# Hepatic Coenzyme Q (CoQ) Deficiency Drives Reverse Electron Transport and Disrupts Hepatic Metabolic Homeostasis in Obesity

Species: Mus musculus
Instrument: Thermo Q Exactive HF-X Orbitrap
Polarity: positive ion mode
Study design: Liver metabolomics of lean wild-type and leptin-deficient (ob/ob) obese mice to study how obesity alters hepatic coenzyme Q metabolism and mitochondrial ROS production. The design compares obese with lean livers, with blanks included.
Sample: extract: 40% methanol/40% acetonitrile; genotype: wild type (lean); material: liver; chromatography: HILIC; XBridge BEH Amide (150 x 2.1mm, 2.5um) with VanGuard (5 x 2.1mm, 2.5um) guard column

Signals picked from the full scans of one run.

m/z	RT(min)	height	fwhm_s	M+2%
318.191	4.97	2.5e4	7	-
833.006	4.97	2.0e4	18	-
237.164	4.97	1.9e4	25	-
246.022	4.99	2.2e5	26	-
233.079	4.99	1.3e5	32	-
295.001	4.99	1.2e5	52	-
235.913	4.99	1.2e5	15	-
125.996	4.99	1.1e5	5	-
211.980	4.99	6.0e4	9	-
560.995	4.99	5.4e4	25	-
104.053	4.99	5.2e4	11	-
276.181	4.99	5.0e4	10	-
225.207	4.99	4.5e4	34	-
290.979	4.99	2.8e4	5	-
260.074	4.99	2.7e4	14	-
413.266	4.99	2.5e4	16	-
163.978	4.99	2.3e4	29	-
197.165	4.99	1.8e4	28	-
306.994	5.01	6.3e4	21	-
359.124	5.01	5.4e4	18	-
358.368	5.01	4.6e4	13	-
126.100	5.01	2.8e4	12	-
189.052	5.01	2.7e4	13	-
213.978	5.01	2.4e4	8	-
265.017	5.01	1.9e4	21	-
150.000	5.03	1.1e5	30	-
686.009	5.03	3.5e4	15	-
181.979	5.03	2.5e4	19	-
126.037	5.03	2.1e4	17	-
125.997	5.06	1.1e5	10	-
148.097	5.06	7.9e4	11	-
171.982	5.06	4.4e4	42	-
265.116	5.06	3.0e4	13	-
162.076	5.06	1.9e4	5	-
203.053	5.08	1.4e5	15	-
670.045	5.08	5.3e4	21	-
758.569	5.08	2.5e4	25	-
386.124	5.08	2.0e4	12	-
312.961	5.08	1.9e4	30	-
126.006	5.08	1.9e4	17	-
132.139	5.08	1.8e4	6	-
126.048	5.10	1.4e5	14	-
273.019	5.10	1.1e5	22	-
104.088	5.10	1.1e5	4	-
376.051	5.10	1.0e5	18	-
253.032	5.10	9.2e4	20	-
773.078	5.10	7.5e4	14	-
167.049	5.10	4.3e4	41	-
795.059	5.10	4.1e4	17	-
400.029	5.10	3.8e4	25	-
539.013	5.10	3.6e4	20	-
395.025	5.10	3.4e4	13	-
155.043	5.10	2.7e4	12	-
811.024	5.10	2.0e4	16	-
775.073	5.10	2.0e4	12	-
300.126	5.10	2.0e4	13	-
399.037	5.10	2.0e4	15	-
149.003	5.10	1.9e4	5	-
523.048	5.13	1.6e5	21	-
127.019	5.13	1.6e5	20	-
501.066	5.13	1.2e5	17	-
330.010	5.13	9.2e4	21	-
626.081	5.13	5.9e4	14	-
648.063	5.13	4.9e4	17	-
270.010	5.13	4.9e4	12	-
707.992	5.13	2.4e4	21	-
427.998	5.13	2.1e4	12	-
288.983	5.15	2.0e5	21	-
413.998	5.15	2.0e5	20	-
435.980	5.15	9.7e4	29	-
163.969	5.15	8.7e4	23	-
457.962	5.15	7.5e4	34	-
110.008	5.15	4.8e4	20	-
102.034	5.15	2.5e4	24	-
346.232	5.15	1.8e4	17	-
310.965	5.17	1.8e5	29	-
437.236	5.17	6.7e4	11	-
476.307	5.17	5.3e4	14	-
604.959	5.17	4.6e4	30	-
221.186	5.17	4.4e4	9	-
392.968	5.17	4.1e4	25	-
403.961	5.17	3.2e4	23	-
362.985	5.17	3.0e4	4	-
189.018	5.17	2.6e4	5	-
385.254	5.17	2.5e4	9	-
182.025	5.17	2.5e4	39	-
520.333	5.17	2.1e4	8	-
598.942	5.17	1.9e4	22	-
393.209	5.19	2.3e5	13	-
332.221	5.19	2.0e5	5	-
432.280	5.19	1.5e5	30	-
203.962	5.19	8.7e4	41	-
371.228	5.19	7.0e4	16	-
285.964	5.19	6.1e4	8	-
243.183	5.19	5.8e4	5	-
207.207	5.19	5.2e4	5	-
341.228	5.19	4.9e4	13	-
140.032	5.19	3.1e4	18	-
409.183	5.19	3.0e4	9	-
104.371	5.19	2.9e4	8	-
